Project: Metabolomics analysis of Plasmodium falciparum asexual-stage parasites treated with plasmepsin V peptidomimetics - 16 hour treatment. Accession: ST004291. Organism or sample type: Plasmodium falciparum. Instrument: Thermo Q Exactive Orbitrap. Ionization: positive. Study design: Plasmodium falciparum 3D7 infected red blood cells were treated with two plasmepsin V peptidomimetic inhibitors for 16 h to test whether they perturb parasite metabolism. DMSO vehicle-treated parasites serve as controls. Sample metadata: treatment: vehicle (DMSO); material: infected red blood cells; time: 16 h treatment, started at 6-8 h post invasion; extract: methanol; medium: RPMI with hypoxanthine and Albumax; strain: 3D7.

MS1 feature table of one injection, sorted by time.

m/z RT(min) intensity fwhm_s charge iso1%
366.012 10.83 4.3e4 13 - -
732.940 10.83 4.2e4 9 - -
276.101 10.85 2.0e5 13 - -
176.066 10.85 1.3e5 12 - -
285.178 10.85 1.2e5 8 - -
701.939 10.85 7.2e4 5 - -
690.946 10.85 7.2e4 9 - -
440.977 10.85 6.8e4 5 - -
785.921 10.85 6.1e4 12 - -
148.039 10.85 5.8e4 10 - -
760.582 10.85 4.0e4 31 - -
470.334 10.85 3.6e4 12 - -
245.186 10.87 1.1e5 56 - -
427.986 10.87 7.9e4 5 - -
344.030 10.87 7.8e4 6 - -
128.070 10.87 6.6e4 7 - -
572.419 10.87 5.9e4 8 - -
195.065 10.87 5.6e4 12 - -
173.128 10.87 5.2e4 8 - -
209.164 10.88 1.1e5 56 - -
214.082 10.88 1.0e5 13 - -
227.114 10.88 1.0e5 16 - -
352.252 10.88 9.4e4 20 - -
184.072 10.88 8.8e4 11 - -
676.207 10.88 8.2e4 45 - -
139.050 10.88 8.0e4 10 - -
782.373 10.88 7.5e4 5 - -
511.995 10.88 6.0e4 8 - -
464.333 10.88 3.5e4 7 - -
400.243 10.90 8.3e4 69 - -
118.122 10.90 6.5e4 6 - -
698.391 10.90 5.3e4 10 - -
159.149 10.91 3.3e5 17 - -
472.375 10.91 7.4e4 8 - -
814.684 10.91 5.1e4 15 - -
625.402 10.91 4.9e4 10 - -
527.880 10.91 4.7e4 9 - -
132.120 10.91 4.3e4 12 - -
617.178 10.93 3.7e5 61 - -
384.187 10.93 1.6e5 16 - -
694.846 10.93 1.5e5 17 - -
173.042 10.93 1.2e5 12 - -
684.678 10.93 9.5e4 4 - -
684.379 10.93 8.4e4 10 - -
222.112 10.93 8.2e4 23 - -
112.087 10.93 5.5e4 10 - -
307.095 10.93 5.4e4 5 - -
212.012 10.93 5.0e4 9 - -
462.349 10.95 7.0e4 5 - -
247.166 10.95 6.4e4 16 - -
614.412 10.95 5.6e4 6 - -
656.403 10.95 5.3e4 9 - -
763.938 10.95 4.1e4 9 - -
177.054 10.95 3.7e4 9 - -
172.116 10.95 3.5e4 15 - -
387.247 10.95 3.5e4 16 - -
304.248 10.95 3.4e4 15 - -
319.895 10.96 5.0e4 8 - -
318.165 10.98 8.4e4 14 - -
130.159 10.98 7.5e4 26 - -
176.128 10.98 6.8e4 8 - -
302.564 10.98 4.7e4 7 - -
212.176 10.98 4.4e4 15 - -
632.847 11.00 1.6e5 16 1 12
800.810 11.00 1.2e5 16 - -
486.866 11.00 1.0e5 19 - -
229.181 11.00 9.3e4 25 - -
212.128 11.00 9.2e4 10 - -
684.579 11.00 8.7e4 5 - -
579.864 11.00 6.9e4 12 - -
362.240 11.00 6.7e4 7 - -
758.818 11.00 5.9e4 10 - -
310.242 11.00 4.5e4 5 - -
184.064 11.00 4.3e4 11 - -
217.180 11.00 4.2e4 11 - -
280.162 11.00 4.1e4 11 - -
289.158 11.01 1.2e5 15 - -
674.835 11.01 7.8e4 13 2 47
663.846 11.01 6.7e4 8 - -
705.836 11.01 6.3e4 11 - -
789.817 11.01 5.9e4 9 - -
380.874 11.03 1.8e5 60 - -
778.826 11.03 9.1e4 17 - -
747.827 11.03 6.2e4 9 - -
537.873 11.03 5.5e4 12 - -
643.837 11.03 4.6e4 13 - -
226.180 11.03 4.6e4 9 - -
738.808 11.03 4.2e4 15 - -
1052.756 11.03 3.9e4 14 - -
437.417 11.03 3.9e4 13 - -
552.809 11.04 8.9e4 15 - -
842.798 11.04 5.1e4 9 - -
862.809 11.04 4.6e4 6 - -
530.829 11.04 4.1e4 8 - -
552.811 11.06 7.1e4 21 - -
212.936 11.06 6.1e4 13 - -
601.846 11.06 5.6e4 9 - -
658.774 11.06 5.1e4 7 - -
727.819 11.06 4.2e4 10 - -
446.844 11.08 1.9e5 60 - -
570.847 11.08 8.6e4 17 - -
685.828 11.08 7.8e4 7 - -
508.846 11.09 5.7e4 18 - -
822.789 11.09 4.9e4 6 - -
157.060 11.09 4.8e4 10 - -
221.092 11.11 6.1e4 7 - -
235.091 11.11 4.5e4 14 - -
665.382 11.11 4.1e4 4 - -
393.863 11.11 4.1e4 14 - -
456.351 11.12 7.2e4 4 - -
150.037 11.12 6.9e4 7 - -
623.390 11.12 4.6e4 5 - -
153.057 11.12 4.1e4 14 - -
230.247 11.14 3.3e5 59 - -
174.112 11.14 9.3e4 12 - -
590.854 11.14 6.0e4 9 - -
206.139 11.14 5.0e4 10 - -
749.364 11.14 4.6e4 11 - -
707.374 11.16 5.1e4 10 - -
676.370 11.16 4.4e4 5 - -
383.968 11.17 6.2e4 6 - -
172.040 11.19 4.0e5 15 - -
194.022 11.19 1.1e5 12 - -
339.978 11.19 7.6e4 11 - -
405.950 11.19 6.9e4 10 - -
361.145 11.19 6.4e4 7 - -
102.055 11.19 5.7e4 8 - -
511.913 11.19 5.0e4 15 - -
162.112 11.21 3.1e5 16 - -
138.055 11.21 2.8e5 15 1 8
299.986 11.21 9.8e4 15 - -
765.224 11.21 4.7e4 11 - -
118.065 11.21 4.3e4 6 - -
326.280 11.21 4.2e4 6 - -
261.087 11.22 3.3e5 4 - -
234.014 11.22 1.2e5 16 - -
150.071 11.22 1.1e5 5 - -
144.080 11.22 5.5e4 11 - -
231.251 11.22 5.4e4 13 - -
613.931 11.22 5.4e4 14 - -
150.009 11.22 4.3e4 6 - -
249.205 11.22 4.3e4 28 - -
194.048 11.22 4.0e4 11 - -
213.123 11.24 6.2e4 35 - -
355.025 11.24 4.1e4 18 - -
265.179 11.25 4.2e4 11 - -
187.125 11.25 3.6e4 17 - -
249.060 11.27 1.0e5 16 - -
393.311 11.27 4.3e4 12 - -
207.104 11.27 3.8e4 14 - -
227.079 11.29 3.7e5 17 - -
133.072 11.29 5.9e4 12 - -
358.892 11.29 5.3e4 16 - -
243.053 11.29 5.2e4 7 - -
186.112 11.30 3.6e5 16 - -
212.060 11.30 1.3e5 6 - -
100.112 11.30 1.1e5 44 - -
340.189 11.30 9.6e4 7 - -
256.079 11.30 6.3e4 13 - -
340.293 11.30 6.0e4 15 - -
452.359 11.30 5.8e4 18 - -
227.138 11.30 5.3e4 9 - -
460.988 11.30 5.0e4 6 - -
548.865 11.32 1.4e5 39 - -
570.846 11.32 7.9e4 30 - -
622.438 11.32 5.9e4 8 - -
329.005 11.32 5.8e4 19 - -
340.203 11.32 5.2e4 12 - -
159.092 11.33 4.6e4 6 - -
362.240 11.33 4.0e4 4 - -
277.089 11.35 6.0e4 6 - -
289.053 11.35 5.8e4 11 - -
186.123 11.35 4.5e4 12 - -
234.096 11.37 3.0e5 16 - -
300.204 11.37 1.1e5 12 - -
472.376 11.37 7.9e4 45 - -
250.051 11.37 6.0e4 6 - -
228.082 11.37 4.7e4 16 - -
165.054 11.37 4.2e4 5 - -
677.208 11.37 3.4e4 13 - -
462.850 11.38 5.9e4 12 - -
299.712 11.38 4.1e4 10 - -
212.055 11.40 1.1e5 12 - -
968.772 11.40 7.9e4 9 - -
227.199 11.40 6.9e4 11 - -
148.039 11.40 6.3e4 28 - -
486.836 11.40 5.6e4 19 - -
822.790 11.40 5.3e4 4 - -
173.128 11.40 5.2e4 7 - -
212.174 11.40 4.8e4 25 - -
498.400 11.40 4.4e4 5 - -
272.233 11.40 4.3e4 4 - -
166.050 11.42 3.0e5 141 - -
716.828 11.42 1.5e5 52 - -
150.026 11.42 5.8e4 7 - -
212.013 11.42 4.4e4 35 - -
236.180 11.42 3.4e4 7 - -
800.810 11.43 1.3e5 33 - -
413.859 11.43 7.5e4 5 - -
526.883 11.45 2.4e5 66 - -
464.882 11.45 1.4e5 56 - -
424.864 11.45 8.7e4 26 - -
884.791 11.45 8.2e4 32 - -
705.836 11.45 7.3e4 17 - -
862.811 11.45 3.9e4 10 - -
205.118 11.47 3.0e5 14 1 6
318.899 11.47 2.7e5 64 - -
610.863 11.47 1.1e5 56 - -
789.818 11.47 7.4e4 5 - -
643.838 11.47 4.9e4 14 - -
530.828 11.47 4.2e4 8 - -
212.179 11.47 4.1e4 8 - -
747.828 11.48 5.6e4 13 - -
277.730 11.48 4.2e4 4 - -
424.023 11.48 3.5e4 9 - -
592.798 11.48 3.3e4 5 - -
296.917 11.50 2.7e5 71 - -
590.855 11.50 5.6e4 13 - -
442.900 11.50 5.4e4 7 - -
393.864 11.50 4.4e4 8 - -
246.092 11.51 3.3e5 18 - -
380.900 11.51 1.6e5 69 - -
212.061 11.51 1.5e5 8 - -
402.882 11.51 1.4e5 61 - -
212.135 11.51 1.2e5 5 - -
358.918 11.51 1.2e5 66 - -
127.050 11.51 9.0e4 17 - -
268.072 11.51 6.8e4 4 - -
621.855 11.51 6.4e4 26 - -
212.936 11.51 6.1e4 39 - -
167.034 11.51 5.0e4 11 - -
654.828 11.53 7.2e4 21 - -
674.836 11.53 6.3e4 11 - -
274.935 11.53 6.2e4 11 - -
663.847 11.53 6.0e4 13 - -
601.846 11.53 4.6e4 14 - -
831.809 11.53 4.2e4 8 - -
102.127 11.53 3.7e4 18 - -
946.792 11.55 5.6e4 14 - -
212.176 11.55 4.4e4 7 - -
387.248 11.55 4.3e4 22 - -
213.178 11.55 4.1e4 8 - -
252.928 11.56 1.1e5 47 - -
495.882 11.56 6.5e4 7 - -
154.134 11.58 3.1e5 16 - -
340.881 11.58 2.6e5 68 - -
212.129 11.58 9.0e4 15 - -
156.077 11.58 7.1e4 22 - -
374.857 11.58 6.7e4 25 - -
537.874 11.58 4.8e4 7 - -
443.837 11.58 4.2e4 7 - -
148.096 11.58 3.9e4 6 - -
352.875 11.58 3.6e4 28 - -
274.910 11.59 3.2e5 74 - -
462.349 11.59 7.9e4 7 - -
413.789 11.59 7.5e4 12 - -
251.164 11.59 7.0e4 9 - -
160.133 11.59 6.4e4 11 - -
842.799 11.59 6.0e4 22 - -
440.828 11.59 5.7e4 14 - -
327.008 11.59 5.6e4 7 - -
340.203 11.59 5.5e4 6 - -
112.087 11.59 5.4e4 32 - -
220.105 11.61 1.0e5 17 - -
95.060 11.61 7.6e4 13 - -
1030.774 11.61 3.6e4 13 - -
215.094 11.63 9.4e4 25 - -
654.828 11.63 6.4e4 6 - -
302.564 11.63 5.5e4 11 - -
186.123 11.63 5.4e4 9 - -
230.138 11.63 5.4e4 13 - -
159.117 11.63 4.1e4 8 - -
349.135 11.64 4.6e4 14 - -
663.847 11.66 5.7e4 7 - -
342.264 11.68 4.4e4 10 - -
173.042 11.68 3.9e4 24 - -
760.582 11.68 3.8e4 13 - -
530.827 11.68 3.3e4 6 - -
349.766 11.69 1.1e5 11 - -
340.189 11.69 7.2e4 12 - -
352.117 11.69 6.0e4 6 - -
453.237 11.69 4.1e4 9 - -
294.206 11.69 3.9e4 4 - -
787.665 11.69 3.7e4 6 - -
831.809 11.69 3.6e4 8 - -
174.112 11.69 3.4e4 19 - -
191.102 11.71 1.8e5 15 - -
212.122 11.71 8.1e4 43 - -
453.277 11.71 7.4e4 48 - -
340.315 11.71 5.7e4 15 - -
173.081 11.71 5.7e4 37 - -
814.686 11.71 4.2e4 14 - -
212.017 11.71 4.0e4 12 - -
100.112 11.73 9.3e4 12 - -
412.795 11.73 4.4e4 12 - -
151.032 11.73 4.1e4 14 - -
285.241 11.74 5.0e4 7 - -
497.336 11.76 4.5e4 11 - -
304.248 11.76 4.3e4 7 - -
227.086 11.77 5.1e4 11 - -
230.113 11.77 4.7e4 14 - -
163.133 11.77 3.4e4 15 - -
190.127 11.79 7.3e4 14 - -
187.079 11.79 6.0e4 15 - -
362.085 11.79 5.1e4 5 - -
131.118 11.79 4.7e4 17 - -
177.055 11.79 4.3e4 17 - -
163.075 11.79 4.1e4 10 - -
546.794 11.81 4.4e4 30 - -
144.102 11.82 1.1e5 13 - -
308.885 11.82 6.2e4 20 - -
362.022 11.82 4.7e4 13 - -
144.065 11.84 6.1e4 17 - -
250.188 11.84 5.8e4 9 - -
341.174 11.84 4.5e4 16 - -
498.401 11.84 3.6e4 16 - -
279.158 11.86 1.7e5 217 1 14
168.065 11.86 9.6e4 34 - -
212.112 11.86 8.2e4 10 - -
218.111 11.86 7.9e4 14 - -
130.966 11.86 6.7e4 5 - -
88.075 11.86 5.2e4 14 - -
246.083 11.86 3.8e4 7 - -
413.789 11.87 7.6e4 5 - -
329.005 11.87 4.9e4 6 - -
129.102 11.87 4.3e4 9 - -
308.091 11.87 3.6e4 9 - -
392.286 11.89 6.5e4 33 - -
277.082 11.89 3.7e4 24 - -
205.089 11.90 1.9e5 32 - -
227.114 11.90 1.4e5 18 - -
351.175 11.90 5.1e4 7 - -
196.133 11.90 4.4e4 7 - -
207.124 11.90 3.7e4 8 - -
131.089 11.92 2.3e5 15 - -
126.055 11.92 1.5e5 35 - -
212.128 11.92 1.1e5 9 - -
212.056 11.92 1.1e5 7 - -
340.179 11.92 6.7e4 11 - -
192.123 11.92 5.1e4 13 - -
312.217 11.92 4.2e4 19 - -
265.179 11.92 4.0e4 11 - -
526.372 11.94 3.5e4 27 - -
212.172 11.94 3.4e4 18 - -
178.107 11.95 1.1e5 12 - -
267.155 11.95 1.0e5 30 - -
261.119 11.97 4.2e4 10 - -
465.168 11.99 2.1e5 22 1 23
152.056 11.99 7.2e4 14 - -
259.165 11.99 3.6e4 5 - -
146.081 12.00 3.0e5 15 - -
260.053 12.00 2.4e5 41 - -
212.078 12.00 1.5e5 73 - -
212.067 12.00 7.6e4 24 - -
238.070 12.00 6.4e4 9 - -
212.053 12.00 5.8e4 8 - -
413.970 12.00 5.0e4 11 - -
256.081 12.00 3.9e4 14 - -
277.730 12.00 3.9e4 15 - -
455.166 12.02 1.6e5 28 - -
581.960 12.02 6.6e4 14 - -
479.942 12.02 5.2e4 8 - -
224.101 12.02 4.4e4 37 - -
332.257 12.02 4.0e4 16 - -
132.065 12.02 3.8e4 9 - -
118.077 12.04 5.5e4 12 - -
340.315 12.04 4.1e4 9 - -
100.076 12.04 3.6e4 14 - -
473.925 12.04 3.6e4 17 - -
310.243 12.04 3.5e4 7 - -
329.174 12.05 1.0e5 14 - -
330.014 12.05 6.2e4 13 - -
367.961 12.05 5.7e4 7 - -
118.094 12.05 5.6e4 11 - -
341.103 12.05 4.6e4 5 - -
339.176 12.07 2.1e5 12 - -
373.977 12.07 1.3e5 16 - -
308.006 12.07 7.6e4 14 - -
212.176 12.07 6.4e4 27 - -
118.072 12.07 5.3e4 5 - -
435.978 12.07 5.2e4 15 - -
235.165 12.07 5.2e4 9 - -
228.134 12.07 5.0e4 15 - -
283.128 12.07 4.9e4 8 - -
497.979 12.07 4.2e4 10 - -
373.137 12.08 5.8e4 10 - -
202.042 12.10 2.8e5 17 - -
268.014 12.10 2.0e5 18 - -
407.075 12.10 5.0e4 7 - -
301.111 12.12 8.9e4 9 - -
192.087 12.12 7.0e4 16 - -
348.773 12.12 5.7e4 20 - -
223.074 12.12 4.7e4 7 - -
212.010 12.12 4.1e4 9 - -
296.133 12.12 4.0e4 6 - -
162.050 12.13 1.7e5 16 - -
301.989 12.13 8.8e4 15 - -
402.144 12.13 4.3e4 7 - -
178.071 12.15 2.5e5 26 - -
196.081 12.15 1.9e5 24 - -
